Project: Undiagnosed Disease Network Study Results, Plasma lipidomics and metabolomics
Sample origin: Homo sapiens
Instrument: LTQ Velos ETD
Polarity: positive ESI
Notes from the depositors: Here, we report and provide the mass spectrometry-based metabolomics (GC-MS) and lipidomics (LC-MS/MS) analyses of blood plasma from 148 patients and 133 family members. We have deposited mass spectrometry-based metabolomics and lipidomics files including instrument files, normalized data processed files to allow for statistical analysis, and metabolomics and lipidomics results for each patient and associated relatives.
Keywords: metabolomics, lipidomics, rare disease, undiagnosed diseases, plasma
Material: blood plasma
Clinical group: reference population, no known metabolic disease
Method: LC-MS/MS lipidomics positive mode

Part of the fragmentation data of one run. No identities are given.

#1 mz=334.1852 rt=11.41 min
317.2224 (100%) 316.2569 (83%) 299.2005 (36%) 170.9797 (35%) 169.1187 (35%) 101.1304 (32%) 157.0764 (31%) 115.0784 (30%) 113.0527 (29%) 215.1205 (24%)

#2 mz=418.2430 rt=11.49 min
401.2393 (100%) 402.2417 (33%) 359.4076 (21%) 331.2238 (16%) 195.1346 (15%) 275.1442 (14%) 363.1726 (14%) 361.2073 (13%) 383.2321 (13%) 373.2207 (11%)

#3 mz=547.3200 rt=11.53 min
529.1759 (100%) 530.2593 (43%) 487.2538 (29%) 417.2140 (24%) 501.3924 (21%) 489.3116 (20%) 502.3751 (13%) 503.2834 (10%) 459.3432 (10%) 512.2530 (9%)

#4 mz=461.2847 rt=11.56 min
443.3419 (100%) 444.2676 (38%) 401.2045 (22%) 255.1223 (18%) 425.2867 (13%) 442.5047 (12%) 417.3824 (11%) 403.2445 (11%) 373.3363 (10%) 347.2618 (10%)

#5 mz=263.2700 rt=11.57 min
132.1381 (100%) 245.1528 (7%) 104.9920 (4%) 245.1168 (4%) 123.0802 (3%) 203.1061 (3%) 217.1580 (3%) 245.1894 (3%) 245.2260 (3%) 109.1008 (2%)

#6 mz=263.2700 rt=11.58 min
132.1182 (100%) 245.1548 (23%) 203.1167 (3%) 217.2082 (3%) 205.1346 (3%) 221.0901 (2%) 227.1823 (2%) 235.2365 (2%) 123.1480 (2%) 189.1401 (1%)

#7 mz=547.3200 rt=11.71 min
529.3178 (100%) 530.3054 (49%) 487.2070 (22%) 489.3609 (17%) 512.3385 (16%) 417.2683 (15%) 511.3784 (10%) 433.2072 (8%) 503.4315 (8%) 538.8209 (8%)

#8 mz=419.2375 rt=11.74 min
401.2812 (100%) 402.1642 (35%) 363.2007 (23%) 359.1934 (18%) 373.3531 (13%) 331.2215 (12%) 375.2774 (11%) 275.2742 (11%) 195.1780 (10%) 383.3382 (10%)

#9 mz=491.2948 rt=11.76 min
474.3770 (100%) 475.2683 (67%) 432.3147 (32%) 362.2505 (31%) 473.3994 (27%) 457.3380 (19%) 157.1434 (17%) 456.4930 (16%) 123.1150 (13%) 111.1488 (12%)

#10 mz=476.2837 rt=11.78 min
459.3706 (100%) 445.4232 (57%) 460.3179 (49%) 417.2270 (42%) 403.4461 (31%) 458.5631 (18%) 419.1922 (16%) 441.3347 (10%) 431.4778 (7%) 347.2961 (7%)

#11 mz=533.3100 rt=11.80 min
515.3292 (100%) 524.8204 (38%) 516.2700 (28%) 473.2398 (27%) 403.3786 (21%) 475.3614 (18%) 498.2650 (16%) 497.3109 (14%) 445.4339 (12%) 433.2793 (11%)

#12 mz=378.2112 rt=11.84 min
360.2142 (100%) 361.1873 (72%) 99.1153 (51%) 115.1454 (35%) 157.1684 (33%) 248.1694 (29%) 97.1316 (28%) 101.0075 (27%) 141.0662 (27%) 318.3656 (24%)

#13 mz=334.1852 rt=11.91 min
317.1572 (100%) 316.2548 (60%) 113.1081 (31%) 97.1029 (30%) 101.0954 (26%) 171.1944 (25%) 169.2097 (22%) 299.2142 (22%) 115.1436 (22%) 149.1121 (20%)

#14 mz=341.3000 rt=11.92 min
285.2673 (100%) 267.2661 (64%) 323.2045 (50%) 95.0907 (33%) 97.1005 (28%) 109.0797 (27%) 81.0795 (21%) 111.1219 (20%) 209.1440 (20%) 137.1080 (19%)

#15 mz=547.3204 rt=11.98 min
529.5127 (100%) 530.3550 (58%) 487.2746 (35%) 417.3647 (26%) 528.7709 (24%) 489.4420 (22%) 459.3329 (20%) 512.2646 (14%) 511.2402 (12%) 473.3484 (9%)

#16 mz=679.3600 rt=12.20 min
661.4916 (100%) 662.5060 (86%) 549.4404 (59%) 621.3966 (58%) 619.5269 (51%) 591.5267 (29%) 419.3069 (24%) 605.5001 (23%) 435.2885 (21%) 660.6196 (19%)

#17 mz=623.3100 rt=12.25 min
623.3156 (100%) 434.1568 (70%) 433.1534 (48%) 435.1595 (12%) 147.1167 (9%) 244.9970 (8%) 378.0943 (8%) 377.0907 (8%) 148.1201 (5%) 321.0283 (4%)

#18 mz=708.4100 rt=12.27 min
621.2297 (100%) 690.3517 (67%) 691.4679 (47%) 648.4937 (28%) 578.3822 (19%) 673.5184 (18%) 650.3110 (18%) 431.2891 (13%) 662.5187 (12%) 693.5604 (12%)

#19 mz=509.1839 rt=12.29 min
453.1121 (100%) 509.1847 (55%) 223.0562 (13%) 279.1057 (8%) 397.0855 (4%) 453.8123 (3%) 460.2055 (2%) 297.0899 (2%) 241.0296 (1%)

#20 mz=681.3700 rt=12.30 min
622.4728 (100%) 621.5724 (41%) 663.1505 (33%) 500.5751 (28%) 672.4589 (20%) 551.4066 (18%) 593.4440 (15%) 518.5941 (13%) 639.4393 (12%) 620.8481 (10%)

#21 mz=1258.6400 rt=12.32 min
597.5187 (100%) 1241.9626 (98%) 948.3495 (96%) 1229.5563 (87%) 982.8653 (84%) 734.4897 (75%) 972.3627 (73%) 1018.3086 (72%) 1157.4589 (71%) 451.4563 (70%)

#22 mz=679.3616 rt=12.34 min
661.4165 (100%) 477.6710 (36%) 368.1668 (29%) 549.4146 (28%) 246.2085 (26%) 305.2965 (25%) 253.2994 (24%) 379.6993 (24%) 387.3398 (23%) 581.4619 (22%)

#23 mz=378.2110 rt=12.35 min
360.2462 (100%) 361.2133 (62%) 99.0241 (60%) 157.0390 (49%) 115.1082 (45%) 248.0760 (34%) 123.1359 (29%) 101.0174 (27%) 113.0992 (27%) 343.0606 (25%)

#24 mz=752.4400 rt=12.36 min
735.5612 (100%) 734.9136 (94%) 622.5640 (81%) 734.0905 (72%) 347.2951 (69%) 692.4656 (53%) 694.5810 (50%) 621.4465 (48%) 717.6685 (32%) 363.2603 (31%)

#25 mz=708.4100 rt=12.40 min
691.6008 (100%) 690.4117 (87%) 621.4802 (83%) 648.4232 (59%) 390.1075 (46%) 647.3468 (37%) 678.5497 (35%) 673.4101 (34%) 578.4373 (30%) 650.4443 (28%)

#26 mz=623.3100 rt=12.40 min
623.3156 (100%) 434.1564 (57%) 433.1531 (36%) 435.1591 (14%) 244.9966 (8%) 147.1167 (8%) 378.0945 (7%) 377.0903 (6%) 148.1199 (5%) 321.0288 (3%)

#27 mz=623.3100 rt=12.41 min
567.2699 (100%) 566.2897 (36%) 511.2027 (25%) 510.2002 (16%) 336.1795 (10%) 272.1902 (8%) 337.1841 (8%) 434.1614 (7%) 335.1971 (6%) 242.1893 (6%)

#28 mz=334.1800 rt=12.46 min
317.1738 (100%) 316.2388 (62%) 97.0959 (25%) 99.0186 (23%) 101.1365 (22%) 157.1071 (19%) 171.1262 (18%) 113.0947 (18%) 169.0372 (17%) 149.0794 (17%)

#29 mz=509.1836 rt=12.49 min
453.2343 (100%) 491.4231 (67%) 449.3002 (38%) 223.0812 (18%) 451.2794 (18%) 397.2415 (18%) 279.1791 (16%) 492.4114 (16%) 490.4945 (15%) 421.3221 (15%)

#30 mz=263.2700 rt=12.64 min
132.1380 (100%) 104.9919 (11%) 245.1526 (8%) 245.2255 (4%) 245.1163 (4%) 217.1582 (4%) 123.0798 (3%) 245.1900 (3%) 203.1066 (3%) 217.1215 (2%)

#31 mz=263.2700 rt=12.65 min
132.1104 (100%) 245.1768 (22%) 146.1886 (3%) 221.0974 (2%) 203.0448 (2%) 205.1530 (2%) 217.2328 (2%) 246.2181 (1%) 189.1121 (1%) 167.1713 (1%)

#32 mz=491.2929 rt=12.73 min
474.4156 (100%) 475.2546 (59%) 362.2706 (30%) 473.4370 (26%) 457.2279 (23%) 432.4281 (19%) 157.1243 (18%) 456.4099 (14%) 434.4019 (12%) 113.0324 (10%)

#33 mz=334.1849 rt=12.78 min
317.2409 (100%) 316.2665 (70%) 115.0533 (24%) 169.2072 (22%) 171.0746 (22%) 299.2411 (22%) 274.3253 (22%) 167.0771 (21%) 111.0987 (21%) 99.1318 (21%)

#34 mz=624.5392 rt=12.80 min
467.3457 (100%) 327.2300 (50%) 607.4711 (29%) 273.1919 (10%) 606.3354 (7%) 221.1223 (6%) 133.0614 (5%) 177.0930 (5%) 283.1530 (4%) 309.2870 (3%)

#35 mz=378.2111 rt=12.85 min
360.3019 (100%) 361.2582 (84%) 99.1054 (69%) 115.0893 (57%) 157.1322 (54%) 113.1488 (49%) 97.0633 (42%) 123.1480 (33%) 248.1799 (33%) 101.0830 (28%)

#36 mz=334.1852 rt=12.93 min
317.2428 (100%) 316.2336 (91%) 171.1416 (33%) 169.0533 (30%) 113.1391 (26%) 299.2204 (22%) 123.0551 (21%) 149.1649 (15%) 99.1183 (14%) 157.0777 (14%)

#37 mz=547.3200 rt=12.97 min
529.4216 (100%) 530.3476 (63%) 528.5052 (41%) 417.3588 (32%) 487.1279 (27%) 459.2716 (20%) 489.2328 (19%) 512.3215 (14%) 503.1657 (12%) 473.3821 (11%)

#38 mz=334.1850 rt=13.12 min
317.2674 (100%) 316.2161 (74%) 101.1363 (32%) 171.0473 (30%) 169.0741 (30%) 113.0780 (29%) 115.0356 (26%) 99.0516 (23%) 274.1911 (21%) 149.1012 (18%)

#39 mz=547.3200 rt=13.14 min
529.4544 (100%) 530.3406 (50%) 528.4420 (28%) 487.2323 (23%) 417.2315 (17%) 489.2311 (14%) 459.2961 (11%) 512.3564 (10%) 538.6422 (9%) 515.3831 (8%)

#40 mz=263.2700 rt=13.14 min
132.1380 (100%) 104.9920 (10%) 245.1528 (7%) 123.0803 (3%) 245.2258 (3%) 137.0959 (3%) 245.1161 (3%) 217.1589 (3%) 203.1063 (3%) 217.1212 (3%)

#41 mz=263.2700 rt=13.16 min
132.1281 (100%) 245.1606 (19%) 146.1349 (3%) 217.1416 (2%) 203.1864 (2%) 205.1588 (2%) 227.2211 (2%) 123.1235 (2%) 246.1486 (2%) 221.2006 (2%)

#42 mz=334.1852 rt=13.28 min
317.2497 (100%) 316.2549 (54%) 169.0631 (26%) 113.1421 (25%) 99.1313 (21%) 171.1148 (21%) 101.0486 (19%) 111.0774 (17%) 157.1936 (17%) 109.1000 (16%)

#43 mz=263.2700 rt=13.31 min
132.1380 (100%) 104.9919 (10%) 245.1532 (6%) 245.1167 (4%) 245.2260 (3%) 203.1062 (2%) 137.0957 (2%) 217.1584 (2%) 123.0800 (2%) 217.1217 (2%)

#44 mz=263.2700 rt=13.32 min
132.1187 (100%) 245.1871 (23%) 217.2197 (3%) 146.1420 (2%) 203.2232 (2%) 235.1226 (2%) 227.1006 (2%) 246.2181 (1%) 221.2772 (1%) 205.0860 (1%)

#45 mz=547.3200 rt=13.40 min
529.4996 (100%) 530.3655 (51%) 528.7283 (31%) 487.3882 (24%) 489.3508 (23%) 417.3173 (20%) 459.2021 (18%) 511.3407 (11%) 473.3636 (11%) 485.4498 (8%)

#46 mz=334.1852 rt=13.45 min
317.1296 (100%) 316.2276 (58%) 115.1303 (36%) 101.0201 (35%) 97.0941 (33%) 169.0697 (28%) 157.1967 (27%) 149.0965 (24%) 171.1143 (24%) 113.1235 (24%)

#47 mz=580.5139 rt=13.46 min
423.3107 (100%) 562.4594 (76%) 283.1233 (55%) 563.4813 (28%) 184.0453 (12%) 273.2347 (5%) 177.0298 (5%) 133.1277 (4%) 424.0043 (3%) 545.3901 (2%)

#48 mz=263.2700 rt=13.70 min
132.1380 (100%) 104.9920 (10%) 245.1529 (7%) 123.0801 (4%) 245.1163 (4%) 245.2258 (3%) 203.1064 (3%) 245.1893 (3%) 217.1582 (3%) 137.0957 (2%)

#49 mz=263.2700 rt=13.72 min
132.1038 (100%) 245.1894 (21%) 146.1259 (3%) 217.1984 (2%) 205.2093 (2%) 203.0948 (2%) 221.1403 (2%) 235.1496 (2%) 123.0894 (1%) 189.1294 (1%)

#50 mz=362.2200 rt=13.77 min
345.1669 (100%) 344.3138 (32%) 99.0396 (23%) 97.1329 (17%) 113.1175 (12%) 157.1401 (11%) 101.1075 (11%) 115.1300 (11%) 123.1135 (10%) 111.1494 (9%)

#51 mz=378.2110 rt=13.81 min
360.1953 (100%) 361.1633 (89%) 99.0892 (59%) 248.1012 (44%) 115.1286 (38%) 157.0815 (35%) 113.0464 (35%) 97.0546 (30%) 123.1417 (28%) 101.0971 (27%)

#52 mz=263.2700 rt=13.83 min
132.1381 (100%) 104.9920 (10%) 245.1530 (6%) 245.1163 (3%) 217.1586 (3%) 123.0802 (3%) 245.2253 (3%) 146.1538 (2%) 203.1064 (2%) 245.1898 (2%)

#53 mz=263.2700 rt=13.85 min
132.1309 (100%) 245.1477 (20%) 146.1752 (3%) 203.1229 (2%) 205.1977 (2%) 123.1476 (2%) 221.2019 (2%) 217.1429 (2%) 227.1495 (1%) 235.1996 (1%)

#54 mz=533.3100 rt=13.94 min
515.3612 (100%) 524.8313 (57%) 473.2417 (40%) 516.3851 (39%) 475.3388 (31%) 403.2831 (26%) 445.3816 (19%) 497.5531 (16%) 489.3911 (14%) 525.5173 (14%)

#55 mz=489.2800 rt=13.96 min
471.3713 (100%) 480.7648 (68%) 472.3309 (60%) 433.4035 (32%) 377.2343 (30%) 317.1844 (28%) 429.0809 (26%) 431.3683 (20%) 470.6668 (19%) 401.3299 (18%)

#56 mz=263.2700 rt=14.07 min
132.1381 (100%) 104.9920 (9%) 245.1529 (9%) 245.1166 (4%) 245.2264 (3%) 217.1588 (3%) 203.1066 (3%) 123.0803 (3%) 137.0960 (2%) 245.1892 (2%)

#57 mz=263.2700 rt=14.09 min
132.1118 (100%) 245.2241 (22%) 205.1573 (2%) 203.2267 (2%) 246.1495 (2%) 167.1697 (2%) 227.1976 (2%) 221.2197 (1%) 235.2809 (1%)

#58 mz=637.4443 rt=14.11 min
637.4407 (100%) 581.2276 (94%) 619.4597 (22%) 513.5326 (18%) 577.4062 (15%) 579.4295 (14%) 620.3113 (14%) 405.3740 (11%) 629.0690 (11%) 507.3373 (10%)

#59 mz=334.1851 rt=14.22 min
317.1521 (100%) 316.2082 (73%) 171.1370 (30%) 113.1016 (26%) 97.0203 (24%) 215.1432 (17%) 115.1196 (17%) 169.0558 (16%) 109.0596 (16%) 157.1344 (16%)

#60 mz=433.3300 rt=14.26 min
275.1386 (100%) 127.1000 (90%) 141.1230 (89%) 289.1283 (84%) 415.3626 (68%) 85.1115 (56%) 416.2494 (53%) 293.1946 (46%) 307.1931 (36%) 99.1330 (22%)
